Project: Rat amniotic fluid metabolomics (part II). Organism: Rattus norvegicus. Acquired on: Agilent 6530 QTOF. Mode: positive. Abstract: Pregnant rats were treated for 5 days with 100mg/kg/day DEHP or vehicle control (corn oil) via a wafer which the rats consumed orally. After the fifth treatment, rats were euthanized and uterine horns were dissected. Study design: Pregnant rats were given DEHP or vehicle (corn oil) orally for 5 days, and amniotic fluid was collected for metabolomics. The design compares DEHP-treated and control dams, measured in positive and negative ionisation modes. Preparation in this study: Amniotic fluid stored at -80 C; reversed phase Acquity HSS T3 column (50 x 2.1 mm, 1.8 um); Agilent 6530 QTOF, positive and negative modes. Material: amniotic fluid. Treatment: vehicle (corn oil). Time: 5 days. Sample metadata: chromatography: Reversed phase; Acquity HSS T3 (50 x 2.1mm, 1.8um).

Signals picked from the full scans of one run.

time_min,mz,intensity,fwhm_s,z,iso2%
19.57,293.208,3.9e3,5,1,-
19.57,384.216,3.4e3,5,-,-
19.61,385.209,2.6e3,3,1,-
19.62,583.256,8.8e3,6,1,-
19.62,613.266,3.8e3,6,1,15
19.62,277.182,3.3e3,4,1,-
19.62,393.161,2.9e3,5,1,-
19.63,185.590,3.8e3,5,2,-
19.64,185.588,4.0e3,4,2,-
19.64,142.029,2.5e3,8,-,-
19.64,178.580,2.3e3,5,-,-
19.65,332.330,2.1e3,6,-,-
19.66,501.318,3.5e3,5,1,-
19.66,479.337,3.3e3,5,1,-
19.66,140.962,2.5e3,5,-,-
19.68,337.233,7.2e3,6,-,-
19.69,319.224,2.3e3,50,-,-
19.71,325.201,3.5e3,9,1,-
19.72,221.150,2.1e3,6,-,-
19.72,178.091,6.5e3,5,-,-
19.73,349.062,3.2e3,5,1,-
19.74,258.279,5.2e3,5,1,-
19.78,539.110,3.1e3,11,1,46
19.80,253.176,2.7e3,8,-,-
19.80,156.990,2.5e3,49,-,-
19.81,140.993,5.2e3,55,-,-
19.83,140.991,4.9e3,11,-,-
19.83,317.145,3.6e3,5,1,-
19.83,142.031,2.8e3,7,-,-
19.84,179.588,1.1e4,5,2,-
19.84,363.148,4.5e3,4,-,-
19.85,337.235,7.1e3,7,1,-
19.85,358.170,3.5e3,5,-,-
19.85,296.221,3.1e3,5,-,-
19.85,159.071,2.6e3,4,-,-
19.85,180.089,2.6e3,5,-,-
19.86,797.485,2.1e3,4,1,-
19.87,252.127,1.1e4,6,-,-
19.87,299.120,4.1e3,4,-,-
19.87,257.108,2.6e3,7,-,-
